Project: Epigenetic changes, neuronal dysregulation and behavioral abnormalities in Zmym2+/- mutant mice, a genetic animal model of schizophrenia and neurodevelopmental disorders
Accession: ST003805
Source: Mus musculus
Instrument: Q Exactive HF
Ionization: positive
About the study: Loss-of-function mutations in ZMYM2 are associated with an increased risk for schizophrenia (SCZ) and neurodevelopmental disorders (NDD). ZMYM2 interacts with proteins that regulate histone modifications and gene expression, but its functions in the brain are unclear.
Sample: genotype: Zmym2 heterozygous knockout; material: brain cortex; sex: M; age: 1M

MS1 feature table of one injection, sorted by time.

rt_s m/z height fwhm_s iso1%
533 100.076 2.3e6 4 -
533 205.121 6.3e5 4 10
533 196.170 1.1e6 7 -
533 82.537 7.6e5 4 -
533 86.060 3.2e5 27 -
533 130.050 5.0e5 20 -
534 146.118 1.7e6 2 -
534 118.087 1.0e6 3 -
534 85.028 7.9e5 5 4
534 123.056 3.7e5 35 -
534 114.067 1.7e6 4 -
535 185.984 4.0e5 25 -
535 148.061 1.2e6 1 -
536 100.076 2.2e6 3 -
536 198.185 1.8e6 3 -
536 148.061 1.1e6 2 -
536 125.987 4.4e5 20 -
536 141.001 2.6e5 16 -
537 158.027 5.2e5 28 -
537 152.036 1.0e6 1 -
537 196.170 1.1e6 2 -
538 205.127 2.0e6 2 -
538 124.087 1.9e6 3 -
538 133.080 1.2e6 6 -
538 184.986 1.0e6 11 -
538 125.987 8.5e5 2 -
538 134.045 6.4e5 13 -
538 170.033 3.0e6 5 -
538 114.066 1.5e6 3 -
538 148.060 1.1e6 2 -
538 152.038 9.1e5 2 -
538 90.055 4.1e5 18 -
539 125.987 1.2e6 1 -
539 152.036 8.8e5 4 -
539 87.044 3.1e5 4 -
539 100.076 2.1e6 2 -
539 144.982 4.0e5 42 -
539 147.115 2.9e5 5 -
540 162.105 7.4e5 3 -
540 148.122 3.3e5 4 -
540 198.185 1.8e6 2 -
541 203.139 2.8e5 6 -
541 125.987 2.6e6 3 -
542 114.067 1.4e6 5 -
542 164.119 1.2e6 3 -
542 200.069 7.8e5 5 -
542 124.087 1.9e6 7 -
542 184.095 5.6e5 4 -
542 323.217 5.0e5 3 21
542 103.039 3.9e5 4 -
542 165.120 2.9e5 4 -
542 102.091 4.3e5 5 -
544 248.149 9.8e5 6 11
544 167.013 2.7e6 4 -
544 100.076 2.1e6 1 -
544 141.066 5.7e5 6 -
544 100.112 2.8e5 14 -
545 176.128 4.5e5 5 -
545 176.011 1.0e6 4 -
546 167.013 3.2e6 2 -
546 143.082 2.0e6 1 -
546 170.033 1.4e6 5 -
546 213.124 5.0e5 6 13
546 139.058 1.2e6 3 -
547 84.960 1.2e6 6 -
547 143.082 2.9e6 3 6
547 74.097 2.2e6 11 -
547 196.170 1.1e6 4 -
547 143.997 4.9e5 6 -
548 151.035 1.6e6 2 -
548 114.067 1.5e6 9 -
548 105.111 3.8e5 2 -
549 134.045 4.9e5 8 -
549 199.189 3.0e5 68 9
549 124.087 1.6e6 7 -
549 196.170 1.1e6 2 -
550 100.076 2.3e6 9 -
550 198.186 1.9e6 13 -
550 184.986 5.5e5 2 -
550 104.071 5.0e5 1 -
550 123.056 3.4e5 5 -
550 156.042 2.7e6 3 -
551 119.084 2.7e5 5 10
551 140.068 7.6e5 1 6
551 156.042 3.1e6 1 5
551 84.960 1.3e6 16 1
551 249.156 4.2e5 4 -
552 140.069 6.5e5 3 -
552 151.035 1.0e6 2 -
553 143.997 5.1e5 5 4
553 163.116 7.5e5 4 -
554 142.027 2.9e5 2 -
555 148.061 7.3e5 2 -
555 265.177 9.1e5 12 13
555 143.997 5.2e5 3 -
555 100.076 2.2e6 3 -
555 74.097 1.8e6 2 -
555 151.035 9.4e5 5 -
555 170.033 8.6e5 1 -
555 148.061 7.0e5 1 -
